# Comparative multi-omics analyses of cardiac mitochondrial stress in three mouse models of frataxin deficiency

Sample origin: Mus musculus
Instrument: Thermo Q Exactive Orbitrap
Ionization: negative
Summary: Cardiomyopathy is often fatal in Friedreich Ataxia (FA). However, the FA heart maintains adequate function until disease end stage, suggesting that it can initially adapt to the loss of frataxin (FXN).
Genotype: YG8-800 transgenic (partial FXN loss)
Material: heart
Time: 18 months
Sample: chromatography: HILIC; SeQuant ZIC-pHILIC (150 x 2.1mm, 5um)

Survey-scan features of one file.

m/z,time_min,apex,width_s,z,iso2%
179.014,17.99,1.3e6,154,-,-
98.025,18.03,1.1e6,4,-,-
83.025,18.10,8.4e5,10,-,-
83.025,18.31,1.5e6,27,-,-
155.002,18.44,4.5e5,12,-,-
146.966,18.58,1.5e6,20,-,-
221.025,18.58,1.2e6,14,1,-
96.970,18.58,6.6e5,29,-,-
179.014,18.58,5.9e5,15,1,21
155.002,18.58,5.3e5,12,-,-
98.025,18.63,4.5e6,4,-,-
106.041,18.65,3.0e6,7,1,3
83.025,18.67,8.5e6,5,-,-
98.025,18.69,7.3e6,5,-,-
109.041,18.69,6.4e6,6,-,-
136.051,18.69,2.9e6,6,1,-
134.036,18.69,2.5e6,5,1,-
148.052,18.69,2.0e6,5,1,-
121.041,18.69,1.7e6,6,-,-
92.025,18.69,1.5e6,8,-,-
124.052,18.69,1.5e6,6,-,-
91.030,18.69,1.4e6,6,-,-
164.046,18.69,1.1e6,6,-,-
119.025,18.69,9.8e5,5,-,-
150.031,18.69,9.1e5,6,-,-
145.052,18.69,8.8e5,5,-,-
132.057,18.69,8.7e5,5,-,-
123.056,18.69,8.3e5,5,-,-
166.062,18.69,8.1e5,5,-,-
150.067,18.69,7.9e5,6,-,-
154.062,18.69,7.7e5,6,-,-
120.057,18.69,7.5e5,5,-,-
163.062,18.69,7.5e5,5,-,-
178.062,18.69,7.4e5,5,-,-
105.046,18.69,7.4e5,5,-,-
107.036,18.69,7.2e5,5,-,-
175.062,18.69,6.9e5,5,-,-
130.041,18.69,6.7e5,5,-,-
118.041,18.69,6.7e5,5,-,-
149.047,18.69,6.7e5,6,-,-
151.051,18.69,6.5e5,5,-,-
138.067,18.69,6.1e5,6,-,-
161.047,18.69,6.1e5,5,-,-
146.036,18.69,5.5e5,5,-,-
116.025,18.69,5.2e5,5,-,-
179.057,18.69,4.8e5,6,-,-
131.036,18.69,4.8e5,5,-,-
191.057,18.69,4.5e5,5,-,-
182.057,18.69,4.5e5,6,-,-
162.067,18.69,4.5e5,5,-,-
133.052,18.69,4.3e5,5,-,-
117.019,18.86,3.0e6,32,1,26
103.004,18.86,1.6e6,32,1,-
112.040,18.86,6.7e5,13,-,-
151.051,18.86,5.0e5,13,-,-
83.025,18.88,9.1e6,9,-,-
98.025,18.88,9.0e6,11,-,-
106.041,18.88,6.2e6,13,1,-
109.041,18.88,5.1e6,13,1,-
107.025,18.88,3.4e6,13,-,-
114.020,18.88,2.9e6,22,1,15
125.036,18.88,2.8e6,13,1,-
122.036,18.88,2.6e6,13,1,-
136.052,18.88,2.3e6,13,1,-
85.004,18.88,2.0e6,34,-,-
134.036,18.88,2.0e6,13,1,-
141.017,18.88,1.9e6,13,-,-
137.036,18.88,1.8e6,13,1,-
96.009,18.88,1.7e6,34,-,-
92.025,18.88,1.5e6,14,-,-
148.052,18.88,1.4e6,13,1,-
112.004,18.88,1.4e6,33,1,-
121.041,18.88,1.4e6,13,1,9
152.046,18.88,1.4e6,13,1,-
123.020,18.88,1.4e6,13,1,-
102.020,18.88,1.3e6,20,1,-
141.030,18.88,1.2e6,13,1,-
124.052,18.88,1.2e6,13,1,7
138.031,18.88,1.2e6,13,-,-
169.062,18.88,1.0e6,13,1,9
140.046,18.88,9.8e5,13,1,-
155.046,18.88,9.7e5,13,-,-
139.051,18.88,9.7e5,13,-,-
150.031,18.88,9.2e5,13,-,-
164.046,18.88,9.2e5,13,-,-
88.004,18.88,9.0e5,56,-,-
153.030,18.88,8.3e5,13,-,-
120.020,18.88,8.0e5,13,1,-
127.051,18.88,7.9e5,13,1,-
132.030,18.88,7.3e5,22,-,-
126.031,18.88,7.2e5,13,-,-
123.056,18.88,6.2e5,13,-,-
135.020,18.88,6.2e5,13,-,-
115.051,18.88,6.1e5,13,-,-
178.062,18.88,6.1e5,13,-,-
166.062,18.88,6.0e5,13,-,-
132.057,18.88,5.8e5,13,-,-
105.046,18.88,5.7e5,13,-,-
120.057,18.88,5.7e5,13,-,-
94.005,18.88,5.7e5,14,-,-
